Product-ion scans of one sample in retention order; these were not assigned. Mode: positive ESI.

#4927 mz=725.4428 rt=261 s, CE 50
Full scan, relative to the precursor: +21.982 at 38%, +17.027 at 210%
86.0965:100 185.1641:54 229.1553:37 605.1977:33

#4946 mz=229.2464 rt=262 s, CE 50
70.0650:100

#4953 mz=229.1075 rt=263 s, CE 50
70.0650:100

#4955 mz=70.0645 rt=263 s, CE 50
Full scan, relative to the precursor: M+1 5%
70.0650:100 43.0541:1 68.0494:1

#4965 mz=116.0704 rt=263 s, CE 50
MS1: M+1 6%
70.0650:100 116.0705:18

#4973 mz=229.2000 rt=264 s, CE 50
70.0650:100

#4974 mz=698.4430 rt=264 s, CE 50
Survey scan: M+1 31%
228.4286:100 127.0864:42 155.0817:37 291.8250:33 133.3827:27 106.6082:26 74.4544:26 81.7440:24

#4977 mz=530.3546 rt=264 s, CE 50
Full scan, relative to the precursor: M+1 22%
70.0651:100 86.0966:67 454.9015:66 193.0462:53

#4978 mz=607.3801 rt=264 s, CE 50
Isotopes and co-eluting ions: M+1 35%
228.4269:100 228.3952:24 259.1437:22 91.0540:16 80.1789:12 279.6067:12

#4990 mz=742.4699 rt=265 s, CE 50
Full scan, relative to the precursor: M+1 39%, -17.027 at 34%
228.4269:100 228.3954:23 111.3755:13 477.2813:12 141.3389:12 90.6759:11 440.0704:11 154.0062:11

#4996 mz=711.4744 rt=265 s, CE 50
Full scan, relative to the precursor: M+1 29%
127.0869:100 155.0818:64 358.2552:42 330.0703:38 89.9875:36 441.3348:36

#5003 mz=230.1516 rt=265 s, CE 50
70.0650:100 71.0683:51

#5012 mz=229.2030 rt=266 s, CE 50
70.0650:100

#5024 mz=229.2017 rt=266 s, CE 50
70.0650:100

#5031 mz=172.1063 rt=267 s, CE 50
126.1008:100 109.0740:11 60.0442:5

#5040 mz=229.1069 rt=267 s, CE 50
70.0650:100

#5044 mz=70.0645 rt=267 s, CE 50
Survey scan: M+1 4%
70.0650:100 43.0541:1 68.0493:1

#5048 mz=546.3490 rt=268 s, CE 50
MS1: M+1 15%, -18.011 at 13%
70.0649:100 437.2477:61 119.0019:60 466.1157:55

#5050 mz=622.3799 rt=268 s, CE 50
228.4106:100 70.0651:28 112.0803:13 539.6379:12 217.4137:12 82.2308:11

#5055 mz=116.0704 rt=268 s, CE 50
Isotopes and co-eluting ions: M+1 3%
70.0650:100 116.0705:18

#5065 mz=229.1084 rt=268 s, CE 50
70.0650:100

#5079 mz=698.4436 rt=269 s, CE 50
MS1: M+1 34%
228.4174:100 93.7091:10 288.6078:9 242.1858:9 296.7789:9 106.4994:9 182.7343:8 92.5750:8 170.2110:8

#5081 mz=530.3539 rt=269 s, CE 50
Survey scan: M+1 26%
86.0963:100 70.0652:74 213.8571:39 483.0120:38 158.0759:38 109.8816:38 174.0552:33

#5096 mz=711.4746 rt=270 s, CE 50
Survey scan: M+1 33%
228.4095:100 127.0861:18 155.0810:17 228.4400:12 91.4954:11 99.6357:11 97.2460:11 141.3729:9

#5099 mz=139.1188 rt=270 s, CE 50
92.1100:100 47.0531:19 69.9393:9 70.0655:9

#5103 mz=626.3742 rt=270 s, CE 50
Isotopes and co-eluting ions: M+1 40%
228.4288:100 228.3967:38 136.0755:9 86.0959:8 251.8353:7 151.3241:6

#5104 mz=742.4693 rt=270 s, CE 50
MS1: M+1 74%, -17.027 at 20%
494.8430:100 218.2642:86 631.7354:86 352.9943:82

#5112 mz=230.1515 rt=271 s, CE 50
70.0650:100 71.0683:50 86.0963:3 116.0704:2

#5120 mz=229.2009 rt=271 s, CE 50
70.0650:100 116.0703:3 86.0961:2

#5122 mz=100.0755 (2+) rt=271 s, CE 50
100.0756:100 56.0494:12 82.0649:3 55.0540:2 72.0808:2 67.8374:2 62.1839:1 66.4354:1 73.8810:1 147.2265:1 90.6314:1 46.2007:1 176.3376:1 46.8241:1

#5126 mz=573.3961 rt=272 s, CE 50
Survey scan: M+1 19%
225.1594:100 242.1864:92 84.0807:58 86.0963:46 217.7478:28

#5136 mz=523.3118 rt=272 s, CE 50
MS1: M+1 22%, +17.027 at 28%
228.4170:100 94.4712:15 70.0653:15 254.1225:13 132.0272:13

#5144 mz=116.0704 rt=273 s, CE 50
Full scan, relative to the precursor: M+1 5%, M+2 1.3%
70.0650:100 116.0705:18

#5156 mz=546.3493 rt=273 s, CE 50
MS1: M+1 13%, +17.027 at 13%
228.4179:100 70.0651:32 112.8253:13 399.7529:12 73.5643:12

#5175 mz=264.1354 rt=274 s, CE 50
70.0650:100 71.0683:38 121.0844:2

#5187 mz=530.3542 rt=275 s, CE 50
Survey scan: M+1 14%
86.0965:100 70.0650:74 72.0806:73 484.8003:48 143.1178:42 193.0912:40

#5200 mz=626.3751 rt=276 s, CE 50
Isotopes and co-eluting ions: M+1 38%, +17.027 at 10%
228.4051:100 228.4355:43 86.0968:36 592.1899:27 67.2964:26 66.0418:25 293.5470:24 92.4534:24

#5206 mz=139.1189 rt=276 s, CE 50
92.1102:100 47.0533:21 70.0652:10 46.0644:9

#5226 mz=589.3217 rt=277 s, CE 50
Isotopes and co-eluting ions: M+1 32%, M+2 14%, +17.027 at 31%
228.4410:100 228.3938:74 228.3404:35 136.0752:25 297.3098:24 71.5691:24 178.3613:24 195.3788:23 134.8708:23 115.6198:23 120.2962:21

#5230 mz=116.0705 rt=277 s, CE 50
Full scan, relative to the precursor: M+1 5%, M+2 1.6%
70.0650:100 116.0705:19

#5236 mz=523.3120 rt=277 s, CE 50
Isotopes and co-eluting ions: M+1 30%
120.0808:100 86.1198:59 110.0706:58 86.0968:57 93.9819:49 376.9117:48

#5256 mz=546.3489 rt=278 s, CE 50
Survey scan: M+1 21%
228.4294:100 70.0652:65 228.3987:39 390.8867:17 192.2602:17 124.4953:17 242.2211:15 158.5003:14

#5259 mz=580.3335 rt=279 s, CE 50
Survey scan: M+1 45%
228.4116:100 70.0651:43 319.6129:15 122.6522:14 199.5882:13 153.0339:13

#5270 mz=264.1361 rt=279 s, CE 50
70.0650:100 71.0683:36

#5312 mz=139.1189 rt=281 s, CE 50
92.1101:100 47.0531:24 46.0643:13 127.9378:7

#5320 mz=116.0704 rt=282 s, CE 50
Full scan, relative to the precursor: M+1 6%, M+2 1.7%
70.0650:100 116.0705:18

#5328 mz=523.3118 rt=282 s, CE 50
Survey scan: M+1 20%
120.0809:100 86.0963:86 70.0651:72 200.0376:58 227.1842:56 470.7362:53 420.2649:48 96.0460:46 72.0035:45

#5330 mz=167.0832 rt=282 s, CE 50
121.0842:100 120.0806:15 104.0574:14 94.0732:3 132.0525:2 103.0542:2

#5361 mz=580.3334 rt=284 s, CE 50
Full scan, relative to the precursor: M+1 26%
70.0651:100 198.8829:40 158.9307:37 67.9318:34

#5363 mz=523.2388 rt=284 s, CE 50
228.4239:100 120.0809:73 86.0965:22 58.8864:18 95.6438:18 58.8904:17

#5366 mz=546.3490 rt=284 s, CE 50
70.0651:100 228.4012:92 228.4345:72 240.9853:25 118.6968:24 89.4045:24 78.0267:23

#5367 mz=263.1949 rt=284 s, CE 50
70.0650:100 228.4271:3

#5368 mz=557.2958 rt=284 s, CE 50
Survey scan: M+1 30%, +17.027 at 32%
228.4138:100 70.0647:24 228.4601:19 228.3618:14 61.9556:14 147.7437:14 501.4944:13 280.5630:13 62.6049:13

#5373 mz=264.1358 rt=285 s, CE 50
70.0650:100 71.0683:36

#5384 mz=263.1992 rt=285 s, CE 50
70.0650:100

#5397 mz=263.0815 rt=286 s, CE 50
70.0650:100

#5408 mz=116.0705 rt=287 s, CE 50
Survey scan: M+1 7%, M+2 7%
70.0650:100 116.0705:18

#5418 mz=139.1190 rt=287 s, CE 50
92.1102:100 47.0531:22 46.0643:11

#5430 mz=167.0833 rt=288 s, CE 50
121.0842:100 120.0807:14 104.0575:14 132.0526:3 108.0529:2 103.0544:2

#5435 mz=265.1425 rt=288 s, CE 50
70.0650:100 71.0683:43 72.0717:5 120.0807:3 72.0804:2

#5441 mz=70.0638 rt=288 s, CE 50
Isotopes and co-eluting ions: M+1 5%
70.0650:100 43.0541:1 68.0495:1

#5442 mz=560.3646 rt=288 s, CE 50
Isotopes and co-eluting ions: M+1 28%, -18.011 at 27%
70.0651:100 229.1554:15 86.0964:15 401.9577:9

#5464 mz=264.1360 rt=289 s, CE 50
70.0650:100 71.0683:39

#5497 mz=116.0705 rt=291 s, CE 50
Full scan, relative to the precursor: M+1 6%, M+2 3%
70.0650:100 116.0705:17

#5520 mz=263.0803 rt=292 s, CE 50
70.0650:100

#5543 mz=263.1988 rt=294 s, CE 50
70.0650:100 228.4171:3

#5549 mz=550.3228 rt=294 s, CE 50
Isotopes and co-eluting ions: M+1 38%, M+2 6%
70.0651:100 263.1402:31 440.6585:19 170.7891:19

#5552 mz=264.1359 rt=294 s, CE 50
70.0650:100 71.0683:37

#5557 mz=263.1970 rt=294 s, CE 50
70.0650:100

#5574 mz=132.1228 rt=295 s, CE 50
86.0963:100 44.0494:16 43.0542:3 41.0385:2

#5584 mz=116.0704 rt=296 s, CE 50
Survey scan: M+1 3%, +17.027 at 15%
70.0651:100 116.0706:17

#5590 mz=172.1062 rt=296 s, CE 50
126.1008:100 109.0742:14 74.8029:3 60.9128:2

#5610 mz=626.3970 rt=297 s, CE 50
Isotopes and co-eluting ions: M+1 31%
228.4322:100 228.4003:82 197.1268:34 256.1792:28 70.0650:24 208.3356:20 67.7146:18 176.7679:18 82.4216:17

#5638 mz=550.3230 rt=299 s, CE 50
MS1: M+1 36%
70.0650:100 263.1382:16 264.8769:14 205.7883:13

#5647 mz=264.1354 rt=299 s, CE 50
70.0650:100 71.0683:39

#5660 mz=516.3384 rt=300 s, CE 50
228.4172:100 70.0651:19 82.2628:12 98.7102:11 481.1443:10 74.1752:10 212.8458:10 228.3915:9 82.7024:9

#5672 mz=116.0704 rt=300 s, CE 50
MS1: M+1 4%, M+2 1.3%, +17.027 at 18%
70.0651:100 116.0705:18

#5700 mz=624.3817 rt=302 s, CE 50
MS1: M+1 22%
228.4309:100 228.4016:63 70.0651:46 74.2293:39 195.1131:36 77.1657:35 104.0665:30

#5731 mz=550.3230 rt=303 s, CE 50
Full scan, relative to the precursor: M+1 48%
228.4253:100 70.0651:59 85.2131:21 73.7505:19 124.9503:18

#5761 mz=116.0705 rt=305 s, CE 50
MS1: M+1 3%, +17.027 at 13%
70.0650:100 116.0705:20

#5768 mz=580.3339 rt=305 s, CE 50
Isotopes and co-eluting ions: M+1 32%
70.0651:100 96.9427:16 275.2788:15 381.1996:15

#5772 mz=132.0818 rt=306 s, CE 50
86.0964:100 44.0494:9 41.0385:3

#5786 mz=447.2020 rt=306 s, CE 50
226.1130:100 70.0650:47 86.0966:40 124.9922:38 139.0072:33 247.8463:32 66.0279:32 105.0150:29 84.0732:27

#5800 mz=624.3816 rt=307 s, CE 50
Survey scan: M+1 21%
228.4172:100 195.1129:40 446.9872:38 152.6261:37 158.7187:36 77.8146:35

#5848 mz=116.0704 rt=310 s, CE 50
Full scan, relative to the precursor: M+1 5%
70.0650:100 116.0704:19

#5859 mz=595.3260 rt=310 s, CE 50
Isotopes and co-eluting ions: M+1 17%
451.3971:100 350.8748:86 156.0171:84 276.1702:80

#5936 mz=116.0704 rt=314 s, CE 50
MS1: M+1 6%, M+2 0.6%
70.0650:100 116.0705:21

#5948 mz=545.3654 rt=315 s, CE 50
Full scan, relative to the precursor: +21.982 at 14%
184.2182:100 512.3571:87 534.7968:87 68.8840:80

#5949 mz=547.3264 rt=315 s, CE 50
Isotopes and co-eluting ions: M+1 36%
228.4092:100 448.2177:48 228.4591:30 228.5071:18 182.1135:16 61.4702:16 59.2893:16

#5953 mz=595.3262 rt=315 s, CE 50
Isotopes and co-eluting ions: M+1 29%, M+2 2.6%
276.1712:100 259.1442:73 91.0540:69 84.0809:41 120.0806:41 447.8486:33

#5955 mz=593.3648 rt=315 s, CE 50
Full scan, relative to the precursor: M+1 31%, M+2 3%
276.1708:100 91.0543:84 259.1449:81 84.0810:52 159.0113:41 322.0338:39 278.0246:30

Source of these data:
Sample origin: Escherichia coli
MS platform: Thermo Orbitrap Exploris 240
Dose: 4x MIC
Material: culture supernatant
Time: 0 h
Strain: clinical isolate
Study: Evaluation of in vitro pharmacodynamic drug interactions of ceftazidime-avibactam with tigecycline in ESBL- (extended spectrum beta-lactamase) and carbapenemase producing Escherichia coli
